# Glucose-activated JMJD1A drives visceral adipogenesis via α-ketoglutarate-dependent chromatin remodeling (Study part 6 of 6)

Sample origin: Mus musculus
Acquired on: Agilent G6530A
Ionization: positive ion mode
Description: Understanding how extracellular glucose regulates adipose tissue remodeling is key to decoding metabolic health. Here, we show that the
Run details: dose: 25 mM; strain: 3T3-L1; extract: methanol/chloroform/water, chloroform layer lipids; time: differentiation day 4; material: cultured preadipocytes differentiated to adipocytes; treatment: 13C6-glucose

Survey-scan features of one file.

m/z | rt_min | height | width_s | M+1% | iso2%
204.086 | 0.38 | 8.5e3 | 3 | - | -
405.006 | 0.38 | 4.5e3 | 3 | 14 | -
186.075 | 0.38 | 4.0e3 | 2 | - | -
138.054 | 0.38 | 2.7e3 | 2 | - | -
144.066 | 0.38 | 1.6e3 | 2 | - | -
168.065 | 0.38 | 1.3e3 | 2 | - | -
293.097 | 0.41 | 1.4e3 | 3 | - | -
308.092 | 0.42 | 1.6e5 | 3 | 8 | 7
664.115 | 0.42 | 4.7e3 | 4 | 30 | 18
179.048 | 0.42 | 3.8e3 | 3 | - | -
189.087 | 0.42 | 1.5e3 | 3 | - | -
219.098 | 0.42 | 1.5e3 | 3 | - | -
247.057 | 0.42 | 1.4e3 | 4 | - | -
220.117 | 0.43 | 7.4e4 | 3 | 7 | -
503.147 | 0.43 | 1.8e4 | 3 | 17 | -
335.074 | 0.43 | 2.3e3 | 4 | 13 | -
202.107 | 0.43 | 1.8e3 | 3 | - | -
348.069 | 0.43 | 1.6e3 | 3 | 12 | -
342.132 | 0.44 | 1.0e5 | 3 | - | -
196.063 | 0.44 | 4.7e4 | 3 | 6 | 3
344.135 | 0.44 | 8.3e3 | 2 | - | -
137.054 | 0.44 | 4.2e3 | 3 | - | -
136.052 | 0.44 | 2.4e3 | 5 | - | -
104.066 | 0.44 | 1.7e3 | 5 | - | -
147.077 | 0.45 | 1.0e6 | 3 | - | -
130.052 | 0.45 | 6.3e5 | 3 | 4 | -
258.112 | 0.45 | 6.8e4 | 4 | 6 | 2
149.084 | 0.45 | 4.0e4 | 3 | - | -
101.070 | 0.45 | 1.4e4 | 3 | - | -
327.133 | 0.45 | 1.0e4 | 3 | - | -
151.091 | 0.45 | 9.9e3 | 5 | - | -
102.056 | 0.45 | 8.2e3 | 4 | - | -
134.046 | 0.45 | 7.4e3 | 4 | - | -
152.092 | 0.45 | 4.8e3 | 3 | - | -
135.065 | 0.45 | 3.1e3 | 3 | - | -
332.146 | 0.45 | 2.7e3 | 5 | - | -
132.078 | 0.46 | 6.7e5 | 3 | - | -
183.088 | 0.46 | 4.5e5 | 3 | 4 | 1
165.076 | 0.46 | 2.2e5 | 3 | 5 | -
129.055 | 0.46 | 1.2e5 | 4 | - | -
111.045 | 0.46 | 3.9e4 | 4 | 10 | -
133.075 | 0.46 | 2.1e4 | 3 | - | -
118.087 | 0.46 | 2.0e4 | 4 | 6 | -
126.021 | 0.46 | 1.9e4 | 3 | 3 | 4
116.072 | 0.46 | 1.9e4 | 4 | - | -
162.112 | 0.46 | 1.8e4 | 4 | 8 | 1
200.113 | 0.46 | 1.0e4 | 5 | 8 | -
182.048 | 0.46 | 9.1e3 | 3 | - | -
120.067 | 0.46 | 8.7e3 | 3 | - | -
182.079 | 0.46 | 7.0e3 | 3 | - | -
110.027 | 0.46 | 6.1e3 | 3 | - | -
146.118 | 0.46 | 4.0e3 | 4 | - | -
106.051 | 0.46 | 3.2e3 | 3 | 11 | 4
114.065 | 0.46 | 3.2e3 | 3 | - | -
204.123 | 0.46 | 3.0e3 | 3 | - | -
229.119 | 0.46 | 2.7e3 | 4 | - | -
103.041 | 0.46 | 2.5e3 | 5 | - | -
169.060 | 0.47 | 1.7e4 | 2 | - | -
234.018 | 0.47 | 1.2e4 | 3 | - | -
218.047 | 0.47 | 9.7e3 | 3 | - | -
218.139 | 0.47 | 6.6e3 | 3 | 13 | -
117.056 | 0.47 | 4.4e3 | 5 | - | -
411.107 | 0.47 | 3.1e3 | 2 | - | -
100.047 | 0.47 | 1.5e3 | 5 | - | -
205.069 | 0.48 | 1.9e6 | 3 | 4 | 1
170.031 | 0.48 | 1.2e4 | 2 | - | -
185.032 | 0.48 | 1.1e4 | 2 | - | -
154.057 | 0.48 | 6.7e3 | 3 | - | -
387.146 | 0.48 | 5.1e3 | 3 | 11 | -
140.067 | 0.48 | 3.8e3 | 3 | - | -
280.091 | 0.48 | 3.6e3 | 3 | - | -
221.044 | 0.49 | 1.2e6 | 4 | 4 | 5
296.065 | 0.49 | 1.2e4 | 3 | 7 | 7
156.043 | 0.49 | 3.8e3 | 5 | 8 | 9
222.989 | 0.49 | 2.6e3 | 5 | - | -
200.068 | 0.49 | 1.4e3 | 3 | - | -
104.108 | 0.52 | 1.8e4 | 5 | 6 | -
122.923 | 0.52 | 1.9e3 | 3 | - | -
137.072 | 0.53 | 1.7e5 | 5 | 5 | -
184.076 | 0.57 | 5.9e3 | 5 | - | -
132.102 | 0.57 | 4.0e3 | 4 | - | -
170.031 | 0.58 | 2.9e3 | 3 | - | -
449.062 | 0.59 | 3.8e3 | 3 | 11 | 14
195.122 | 0.59 | 2.6e3 | 5 | 9 | -
232.155 | 0.59 | 1.6e3 | 3 | 16 | -
166.087 | 0.60 | 9.3e3 | 3 | - | -
120.081 | 0.60 | 5.7e3 | 3 | 10 | -
160.134 | 0.60 | 3.6e3 | 4 | - | -
188.071 | 0.60 | 2.1e3 | 3 | - | -
167.087 | 0.60 | 1.3e3 | 7 | - | -
243.053 | 0.60 | 1.3e3 | 3 | - | -
233.082 | 0.62 | 1.4e4 | 3 | 9 | 4
308.997 | 0.62 | 3.6e3 | 2 | - | -
271.041 | 0.62 | 3.3e3 | 3 | 9 | 12
156.076 | 0.63 | 3.1e3 | 10 | 9 | 5
251.113 | 0.63 | 1.9e3 | 3 | - | -
579.027 | 0.63 | 1.8e3 | 3 | - | -
298.097 | 0.64 | 3.6e3 | 5 | 12 | -
175.117 | 0.66 | 8.0e3 | 11 | 8 | 3
135.102 | 0.68 | 1.6e3 | 5 | - | -
147.113 | 0.70 | 1.4e3 | 13 | - | -
411.107 | 0.71 | 1.7e4 | 24 | 14 | 8
410.110 | 0.73 | 3.4e3 | 26 | - | -
147.073 | 0.75 | 4.4e3 | 31 | - | -
171.148 | 0.75 | 1.9e3 | 11 | - | -
601.170 | 0.77 | 1.9e3 | 25 | - | -
130.160 | 0.97 | 1.8e3 | 9 | 9 | -
395.132 | 0.98 | 4.1e3 | 31 | - | -
419.084 | 1.04 | 1.5e3 | 30 | - | -
224.128 | 1.06 | 4.1e3 | 433 | - | -
373.149 | 1.40 | 1.3e3 | 14 | 28 | -
163.133 | 1.40 | 1.3e3 | 4 | - | -
387.134 | 1.47 | 1.4e3 | 11 | 25 | 21
207.160 | 1.56 | 2.6e3 | 3 | 13 | -
251.186 | 1.71 | 2.4e4 | 4 | 10 | -
268.211 | 1.71 | 6.1e3 | 5 | 16 | -
171.149 | 1.73 | 3.4e3 | 88 | - | -
223.064 | 2.23 | 5.9e3 | 4 | - | -
194.118 | 2.35 | 1.6e3 | 196 | - | -
625.275 | 2.89 | 6.4e3 | 4 | 30 | 6
149.023 | 2.97 | 1.4e3 | 6 | - | -
171.149 | 3.26 | 2.8e3 | 231 | - | -
279.159 | 3.31 | 1.3e3 | 105 | - | -
225.194 | 3.37 | 1.5e3 | 100 | - | -
249.204 | 3.41 | 2.5e3 | 8 | - | -
393.286 | 3.59 | 2.2e5 | 4 | 15 | 1
376.261 | 3.59 | 3.3e4 | 4 | 18 | 3
421.317 | 3.59 | 5.2e3 | 4 | 23 | 4
625.275 | 3.69 | 7.3e3 | 4 | 33 | 8
248.164 | 3.78 | 1.8e3 | 26 | - | -
609.286 | 3.88 | 5.6e5 | 5 | 28 | 3
639.289 | 3.88 | 1.4e4 | 5 | 30 | 6
1253.528 | 3.88 | 4.7e3 | 3 | 53 | 47
607.264 | 3.88 | 1.3e3 | 7 | 61 | -
635.295 | 3.97 | 1.7e3 | 4 | 39 | 12
415.211 | 4.13 | 5.4e3 | 5 | 26 | 4
432.237 | 4.13 | 1.8e3 | 4 | 25 | 11
579.270 | 4.18 | 3.0e3 | 4 | 33 | 7
639.289 | 4.52 | 1.7e4 | 3 | 30 | 6
129.101 | 4.54 | 1.5e3 | 104 | - | -
327.077 | 4.67 | 1.9e3 | 5 | 18 | -
105.034 | 4.97 | 3.6e3 | 7 | 8 | -
163.076 | 4.98 | 6.6e4 | 7 | 9 | 1
343.154 | 4.98 | 1.2e4 | 7 | 18 | 4
360.179 | 4.98 | 1.9e3 | 7 | 29 | -
330.209 | 5.04 | 1.9e3 | 5 | 31 | -
195.122 | 5.18 | 1.3e3 | 373 | - | -
244.263 | 5.20 | 1.3e3 | 7 | 19 | -
247.226 | 5.36 | 1.6e3 | 9 | - | -
301.215 | 5.38 | 1.4e3 | 7 | 29 | -
279.159 | 5.39 | 7.4e3 | 9 | 19 | 3
149.023 | 5.40 | 1.1e4 | 8 | 12 | -
205.085 | 5.40 | 3.3e3 | 7 | 17 | -
174.041 | 5.44 | 2.0e3 | 4 | - | -
288.288 | 5.46 | 4.7e3 | 9 | 17 | 3
344.225 | 5.46 | 1.8e3 | 9 | - | -
468.307 | 5.50 | 3.1e3 | 4 | 24 | -
361.220 | 5.51 | 1.9e3 | 5 | 23 | -
494.323 | 5.58 | 1.5e4 | 4 | 21 | 5
339.288 | 5.68 | 1.3e3 | 5 | 26 | 11
494.326 | 5.77 | 2.0e4 | 4 | 21 | 4
497.332 | 5.78 | 1.3e3 | 5 | 34 | 14
129.101 | 5.85 | 1.3e3 | 58 | - | -
452.277 | 5.87 | 4.0e3 | 5 | 21 | 9
482.323 | 5.98 | 4.2e3 | 4 | 26 | 10
514.377 | 6.00 | 1.6e3 | 8 | 48 | -
492.364 | 6.03 | 2.1e3 | 8 | 51 | -
425.213 | 6.04 | 2.3e3 | 5 | 25 | -
403.237 | 6.06 | 3.0e5 | 4 | 13 | 2
329.161 | 6.06 | 7.8e4 | 5 | 10 | 1
361.221 | 6.06 | 1.2e4 | 5 | 17 | -
273.096 | 6.06 | 7.3e3 | 5 | 12 | -
448.290 | 6.06 | 6.2e3 | 5 | 22 | 4
185.082 | 6.06 | 5.7e3 | 5 | 13 | -
129.020 | 6.06 | 5.1e3 | 5 | 6 | -
139.003 | 6.06 | 5.0e3 | 5 | 8 | -
157.013 | 6.06 | 4.9e3 | 5 | 8 | -
217.035 | 6.06 | 4.2e3 | 5 | 8 | -
259.154 | 6.06 | 4.2e3 | 5 | 17 | -
269.139 | 6.06 | 2.7e3 | 5 | 18 | -
470.350 | 6.06 | 1.8e3 | 11 | 59 | -
476.285 | 6.06 | 1.4e3 | 5 | 32 | -
213.075 | 6.07 | 3.6e3 | 7 | 11 | -
434.276 | 6.07 | 2.0e3 | 5 | 33 | -
199.170 | 6.12 | 8.2e3 | 5 | 13 | -
111.117 | 6.12 | 5.6e3 | 5 | 10 | -
287.220 | 6.12 | 5.0e3 | 5 | 10 | 4
304.246 | 6.12 | 3.3e3 | 5 | - | -
496.340 | 6.22 | 7.7e3 | 5 | 23 | -
315.174 | 6.28 | 2.4e3 | 4 | 29 | -
496.342 | 6.39 | 3.7e5 | 4 | 17 | 2
499.348 | 6.39 | 4.6e3 | 5 | 44 | 23
991.670 | 6.40 | 1.4e3 | 3 | 56 | 17
522.355 | 6.43 | 1.1e4 | 5 | - | -
454.292 | 6.49 | 1.3e4 | 5 | 20 | 7
223.096 | 6.55 | 1.7e3 | 5 | - | -
301.215 | 6.56 | 1.3e3 | 7 | - | -
522.356 | 6.58 | 3.2e4 | 5 | 21 | 4
343.211 | 6.59 | 3.0e3 | 5 | 18 | -
269.139 | 6.59 | 1.3e3 | 5 | - | -
